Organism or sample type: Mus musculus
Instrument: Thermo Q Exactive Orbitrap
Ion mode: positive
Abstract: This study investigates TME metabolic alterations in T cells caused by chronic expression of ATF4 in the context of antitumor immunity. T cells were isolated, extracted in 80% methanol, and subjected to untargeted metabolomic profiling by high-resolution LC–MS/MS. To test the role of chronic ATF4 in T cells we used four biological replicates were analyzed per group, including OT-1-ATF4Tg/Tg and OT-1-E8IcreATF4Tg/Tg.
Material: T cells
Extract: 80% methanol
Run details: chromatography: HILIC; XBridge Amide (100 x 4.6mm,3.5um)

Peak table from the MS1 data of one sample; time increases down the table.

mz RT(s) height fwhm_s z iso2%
97.0648 196 3.7e4 22 - -
585.2700 198 1.7e5 7 - -
231.1337 198 1.6e5 7 - -
234.1486 198 1.5e5 27 - -
448.2321 198 1.2e5 13 - -
576.3685 198 1.2e5 7 - -
332.2065 198 1.1e5 15 - -
214.1800 198 1.0e5 8 - -
399.2449 198 9.9e4 19 - -
327.2162 198 8.6e4 7 - -
443.2037 198 6.1e4 15 - -
383.1825 198 5.9e4 10 - -
457.2190 198 5.9e4 14 - -
146.0600 198 5.7e4 24 - -
171.1015 198 5.6e4 29 - -
517.2409 198 5.0e4 19 - -
360.2741 198 4.5e4 7 - -
289.1866 198 4.1e4 24 - -
151.0866 198 3.5e4 21 - -
126.0661 198 2.8e4 19 - -
441.1307 200 5.2e5 9 1 -
132.0968 200 2.5e5 46 - -
390.2482 200 7.8e4 7 - -
236.1222 200 5.5e4 34 - -
457.3273 200 5.3e4 7 - -
459.1990 200 5.2e4 12 - -
436.2900 200 3.4e4 7 - -
225.1233 200 3.2e4 22 - -
224.1855 202 4.9e5 9 - -
699.4044 202 2.5e5 9 1 -
522.2692 202 1.2e5 12 - -
104.1070 202 8.6e4 29 - -
501.3536 202 8.5e4 12 - -
119.0484 202 6.2e4 26 - -
181.0971 202 5.3e4 24 - -
132.0850 202 5.0e4 22 - -
156.1018 202 4.6e4 22 - -
145.0972 202 3.5e4 22 - -
411.2734 202 3.4e4 9 - -
180.1018 203 2.5e5 7 - -
313.2368 203 1.0e5 15 - -
347.2425 203 7.2e4 15 - -
429.2837 203 6.8e4 15 - -
84.0574 203 6.5e4 37 - -
137.0961 203 5.8e4 20 - -
96.9218 203 5.6e4 22 - -
199.1328 203 5.0e4 19 - -
405.2845 203 4.2e4 19 - -
355.2474 203 4.1e4 10 - -
255.1954 203 2.8e4 12 - -
401.1588 205 4.4e5 17 - -
457.1255 205 4.1e5 16 - -
123.0806 205 2.5e5 20 - -
345.1306 205 2.5e5 10 - -
324.2012 205 2.5e5 9 - -
273.1689 205 1.8e5 10 - -
313.2005 205 1.6e5 10 - -
329.1356 205 1.5e5 14 - -
441.1517 205 1.4e5 16 - -
239.1639 205 1.3e5 10 - -
285.1695 205 1.3e5 9 - -
181.1221 205 1.2e5 22 - -
255.1589 205 1.2e5 14 - -
278.1596 205 1.1e5 9 - -
295.1902 205 1.1e5 12 - -
353.2319 205 1.0e5 22 - -
290.1594 205 1.0e5 9 - -
371.2421 205 9.7e4 12 - -
387.2371 205 9.5e4 14 - -
434.1806 205 9.4e4 10 - -
355.2104 205 9.1e4 7 - -
215.1277 205 8.6e4 24 - -
213.1484 205 8.2e4 14 - -
399.1775 205 7.9e4 15 - -
297.2058 205 7.9e4 12 - -
155.1066 205 7.5e4 26 - -
329.1952 205 7.5e4 12 - -
401.2531 205 7.3e4 12 - -
371.1827 205 6.7e4 15 - -
445.2189 205 6.6e4 12 - -
337.2366 205 6.4e4 22 - -
503.2619 205 6.2e4 9 - -
146.0187 205 6.2e4 26 - -
345.1670 205 6.2e4 10 - -
383.2437 205 5.8e4 12 - -
115.0754 205 4.7e4 15 - -
306.1908 205 4.6e4 9 - -
101.0597 205 4.6e4 10 - -
289.2007 205 4.6e4 10 - -
447.2945 205 4.1e4 12 - -
99.0440 205 3.7e4 17 - -
429.2456 205 3.6e4 9 - -
205.0972 205 2.8e4 14 - -
233.1494 207 4.6e5 9 - -
271.1052 207 2.9e5 7 - -
215.1389 207 2.6e5 9 - -
325.2001 207 1.4e5 10 - -
343.2112 207 1.1e5 9 - -
247.1650 207 1.0e5 7 - -
169.0857 207 8.1e4 12 - -
121.1012 207 7.5e4 20 - -
267.1589 207 7.2e4 14 - -
157.0859 207 6.9e4 19 - -
338.2169 207 6.7e4 9 - -
319.2113 207 6.2e4 10 - -
359.1465 207 6.2e4 10 - -
401.1931 207 5.2e4 14 - -
473.2144 207 4.5e4 12 - -
519.2564 207 4.5e4 12 - -
273.2059 207 3.8e4 14 - -
295.2265 207 3.6e4 12 - -
122.0964 208 3.2e5 14 - -
449.1479 208 2.6e5 7 - -
336.2011 208 2.4e5 9 - -
330.2634 208 2.4e5 12 1 -
218.1749 208 1.4e5 7 - -
357.1303 208 1.4e5 7 - -
351.1928 208 1.2e5 12 - -
415.1728 208 1.1e5 10 - -
183.1016 208 9.5e4 10 - -
141.0910 208 6.0e4 30 - -
417.1880 208 5.8e4 12 - -
118.0906 208 5.4e4 22 - -
463.2895 208 5.2e4 10 - -
292.1751 208 5.0e4 9 - -
102.0913 208 4.8e4 27 - -
102.0549 208 4.7e4 31 - -
123.1168 208 4.3e4 14 - -
244.1908 208 4.2e4 9 - -
271.1904 208 4.1e4 24 - -
118.0827 208 3.8e4 14 - -
160.0755 208 3.7e4 21 - -
117.0740 208 3.6e4 15 - -
285.2059 208 3.6e4 19 - -
172.0967 208 3.5e4 17 - -
343.1514 208 3.4e4 12 - -
297.1097 208 3.1e4 7 - -
219.1126 210 5.1e5 7 - -
251.1851 210 3.2e5 9 - -
738.5253 210 1.6e5 7 - -
746.5678 210 1.3e5 9 - -
289.1407 210 1.3e5 7 - -
718.5363 210 1.3e5 7 - -
382.2432 210 1.1e5 9 - -
461.2140 210 9.7e4 14 - -
246.1698 210 9.3e4 9 - -
458.1288 210 8.9e4 16 - -
394.2438 210 8.8e4 12 - -
405.2474 210 8.7e4 15 - -
187.1440 210 8.7e4 9 - -
350.2168 210 8.5e4 10 - -
267.0993 210 7.2e4 9 - -
229.1431 210 6.6e4 21 - -
165.1022 210 6.4e4 36 - -
371.1462 210 6.3e4 7 - -
728.6018 210 6.2e4 9 - -
218.1386 210 5.6e4 7 - -
276.1804 210 5.3e4 7 - -
304.1750 210 4.9e4 10 - -
365.2531 210 4.7e4 12 - -
144.0654 210 4.5e4 29 - -
423.2584 210 3.7e4 12 - -
281.1745 210 3.4e4 14 - -
161.0920 210 3.1e4 17 - -
164.0739 212 2.8e5 9 - -
868.5502 212 1.1e5 7 1 -
297.2421 212 9.8e4 12 - -
186.1123 212 9.0e4 7 - -
202.9693 212 6.1e4 27 - -
118.0818 212 5.7e4 21 - -
264.1592 212 5.7e4 7 - -
166.0789 212 4.3e4 17 - -
174.1124 212 4.1e4 15 - -
403.2088 212 3.9e4 10 - -
130.0652 212 2.9e4 14 - -
474.2329 214 4.4e5 7 1 -
288.2893 214 4.2e5 9 1 -
283.1173 214 2.8e5 24 1 -
434.7794 214 2.5e5 10 2 -
260.1677 214 1.7e5 7 - -
451.1642 214 1.2e5 7 - -
402.1621 214 8.6e4 19 - -
86.0600 214 5.4e4 34 - -
158.0811 214 4.0e4 7 - -
125.0902 214 3.1e4 10 - -
241.0495 214 2.7e4 19 - -
468.1912 215 3.0e5 12 1 -
692.5203 215 7.8e4 9 - -
664.4897 215 6.2e4 7 - -
323.1615 215 4.1e4 14 - -
231.1432 215 3.8e4 21 - -
99.0553 215 3.4e4 29 - -
858.5977 217 3.2e5 7 - -
818.6034 217 2.6e5 8 - -
860.6134 217 2.5e5 8 1 -
237.1695 217 2.2e5 7 - -
830.5675 217 2.0e5 7 - -
856.5834 217 1.7e5 7 1 -
666.5060 217 1.3e5 8 - -
302.2322 217 1.3e5 10 - -
100.0756 217 7.7e4 32 - -
234.9170 217 7.2e4 26 - -
315.2525 217 5.3e4 8 - -
191.1542 217 4.4e4 19 - -
196.0968 219 3.8e5 8 - -
804.5519 219 3.7e5 7 - -
848.5534 219 2.9e5 5 - -
766.5723 219 2.8e5 8 1 -
820.6182 219 2.7e5 7 - -
822.6344 219 2.1e5 8 1 -
862.6284 219 2.0e5 7 1 -
89.8418 219 1.9e5 7 - -
810.6779 219 1.8e5 14 1 -
265.1435 219 1.4e5 7 - -
822.5975 219 1.2e5 7 - -
784.6615 219 1.1e5 10 1 -
812.6955 219 8.2e4 33 - -
185.1284 219 5.9e4 36 - -
245.1284 219 3.8e4 14 - -
86.9512 220 3.5e5 5 - -
299.1616 220 3.5e5 7 - -
864.6466 220 2.4e5 8 1 -
820.5242 220 2.3e5 7 - -
774.5421 220 2.2e5 7 - -
86.9498 220 1.9e5 7 - -
824.6501 220 1.4e5 17 1 -
90.0644 220 1.1e5 8 - -
824.6132 220 9.9e4 7 - -
158.1175 220 5.7e4 32 - -
139.0865 220 5.0e4 37 - -
147.1684 220 4.9e4 22 - -
754.5352 222 4.8e5 8 1 -
776.5561 222 4.3e5 8 1 -
342.3726 222 3.9e5 10 1 -
790.5377 222 3.1e5 8 - -
796.5238 222 2.8e5 8 - -
824.5540 222 2.7e5 7 - -
87.1752 222 2.5e5 5 - -
798.5969 222 2.2e5 8 1 -
742.5722 222 1.7e5 10 - -
87.5091 222 1.4e5 8 - -
170.1175 222 6.7e4 29 - -
87.3991 224 5.2e5 7 - -
798.5387 224 5.1e5 8 1 -
84.2831 224 3.6e5 7 - -
770.5083 224 3.2e5 8 1 -
84.3960 224 3.1e5 7 - -
778.5703 224 2.8e5 8 1 -
87.3977 224 2.7e5 8 - -
800.6135 224 2.5e5 10 1 -
87.5106 224 2.4e5 8 - -
866.6599 224 1.6e5 8 - -
764.5204 225 4.8e5 8 1 -
794.5660 225 4.6e5 10 1 -
84.6185 225 3.9e5 10 - -
81.5040 225 3.0e5 8 - -
690.5411 225 2.0e5 7 - -
87.6231 225 2.0e5 8 - -
82.9552 225 1.6e5 8 - -
728.5209 225 1.5e5 8 - -
272.1856 225 1.5e5 22 - -
716.5577 225 1.4e5 12 - -
190.1442 225 1.3e5 8 - -
87.7340 225 9.2e4 7 - -
82.9539 225 7.6e4 8 - -
172.1331 225 7.1e4 35 - -
79.8405 225 7.1e4 7 - -
81.6178 227 5.6e5 7 - -
742.5355 227 3.9e5 8 1 -
774.6339 227 3.6e5 10 1 -
78.5020 227 3.2e5 7 - -
700.5267 227 2.9e5 8 - -
780.5873 227 2.8e5 8 1 -
156.1383 227 2.8e5 7 - -
81.7293 227 2.5e5 7 - -
772.5232 227 2.2e5 10 - -
81.6164 227 2.2e5 7 - -
702.5054 227 2.1e5 7 - -
728.5562 227 1.6e5 8 - -
338.1418 229 3.7e5 7 - -
676.4892 229 3.7e5 7 - -
404.2065 229 3.6e5 7 - -
796.5817 229 3.5e5 13 1 -
674.5103 229 3.0e5 7 - -
664.5279 229 1.5e5 7 - -
730.5711 229 1.5e5 18 1 -
842.6599 229 1.2e5 13 - -
233.1172 229 9.4e4 12 - -
840.5722 230 5.0e5 5 1 -
701.5566 230 4.8e5 7 - -
328.3207 230 4.6e5 5 - -
300.2895 230 4.5e5 8 - -
360.3621 230 4.5e5 7 1 -
762.5277 230 4.4e5 5 1 -
790.5585 230 4.1e5 8 - -
304.2996 230 4.1e5 7 - -
675.5419 230 3.8e5 7 - -
836.5416 230 3.8e5 8 - -
258.2790 230 3.6e5 5 - -
876.5571 230 3.5e5 13 - -
362.7588 230 3.3e5 5 - -
554.2874 230 3.3e5 7 - -
291.1160 230 3.2e5 5 - -
731.6052 230 3.0e5 5 - -
316.1753 230 3.0e5 7 - -
368.4248 230 2.9e5 5 - -
880.5892 230 2.9e5 7 - -
556.3031 230 2.3e5 7 - -
788.5440 230 2.1e5 10 - -
812.5423 230 2.1e5 12 - -
330.3363 230 1.9e5 7 - -
555.3646 230 1.9e5 8 - -
814.5580 230 1.6e5 10 - -
568.3400 230 1.5e5 7 - -
328.2844 230 1.0e5 7 - -
344.3156 230 1.0e5 10 - -
650.4749 230 9.2e4 8 - -
564.3585 232 5.1e5 7 - -
544.3400 232 4.6e5 7 - -
300.2013 232 4.1e5 29 - -
558.3187 232 2.6e5 7 - -
618.3605 232 2.0e5 7 - -
450.3211 232 1.8e5 7 - -
132.1073 232 1.6e5 12 - -
534.2958 232 1.6e5 7 - -
839.5611 232 1.2e5 8 - -
337.1045 232 1.1e5 8 - -
498.2396 232 1.0e5 7 - -
138.0661 232 5.8e4 193 - -
409.1830 234 4.1e5 17 - -
165.0508 234 3.5e5 44 - -
365.1567 234 3.2e5 23 1 -
321.1305 234 2.4e5 30 - -
467.3479 234 2.0e5 7 - -
393.2093 234 8.6e4 7 - -
347.0822 234 7.3e4 13 - -
349.1830 234 7.2e4 22 - -
206.0773 235 1.7e5 30 - -
241.0494 235 1.1e5 30 - -
283.1750 235 5.4e4 27 - -
256.1752 237 2.5e5 39 - -
207.1127 237 1.5e5 88 - -
132.0845 237 6.3e4 15 - -
95.0239 237 5.7e4 168 - -
745.4960 237 4.9e4 15 - -
239.1488 239 1.6e5 30 - -
129.1386 239 7.4e4 39 - -
200.1028 239 7.2e4 233 - -
183.0614 239 5.3e4 22 - -
796.5229 240 8.0e4 15 1 -
648.6275 240 6.1e4 25 - -
680.4791 240 6.0e4 25 - -
773.5257 240 5.7e4 27 - -
650.6433 242 9.1e4 19 1 -
132.1122 242 6.3e4 34 - -
87.3991 242 5.5e4 15 - -
800.5439 242 5.3e4 17 - -
435.3155 242 4.7e4 19 - -
132.0923 242 4.6e4 12 - -
781.5907 242 4.4e4 22 - -
749.5838 242 3.6e4 13 - -
245.1281 242 3.3e4 209 - -
132.0964 244 2.6e5 22 - -
703.5448 244 8.9e4 20 - -
237.9787 244 6.2e4 22 - -
818.6361 244 5.7e4 18 - -
749.5280 244 5.7e4 24 - -
732.5817 244 4.6e4 8 - -
161.9927 244 4.4e4 19 - -
87.6230 244 3.9e4 14 - -
80.9931 244 3.4e4 130 - -
299.1001 245 8.4e4 25 - -
583.2546 245 4.8e4 12 - -
61.0286 247 3.4e4 29 - -
824.5544 249 7.3e4 17 1 -
172.0967 249 4.7e4 31 - -
83.0577 249 4.3e4 17 - -
760.6539 249 3.9e4 7 - -
187.1439 249 3.0e4 53 - -
815.5610 249 2.9e4 12 - -
164.0818 249 2.8e4 27 - -
277.1044 250 2.4e5 49 1 -
222.0548 250 1.5e5 44 - -
261.1307 250 7.0e4 46 - -
200.0229 250 5.5e4 29 - -
118.0817 250 5.2e4 19 - -
791.6237 250 4.7e4 22 - -
776.5546 250 4.6e4 22 - -
179.1177 250 4.5e4 58 - -
826.5698 250 4.3e4 25 - -
802.6290 250 3.8e4 17 - -
842.6590 250 3.5e4 17 - -
257.1786 250 3.3e4 26 - -
779.5747 250 2.8e4 17 - -
132.0969 252 2.6e5 17 - -
212.1490 252 1.4e5 41 - -
132.1189 252 6.6e4 17 - -
817.6486 252 4.8e4 9 - -
395.2911 252 3.1e4 14 - -
193.1334 252 2.8e4 141 - -
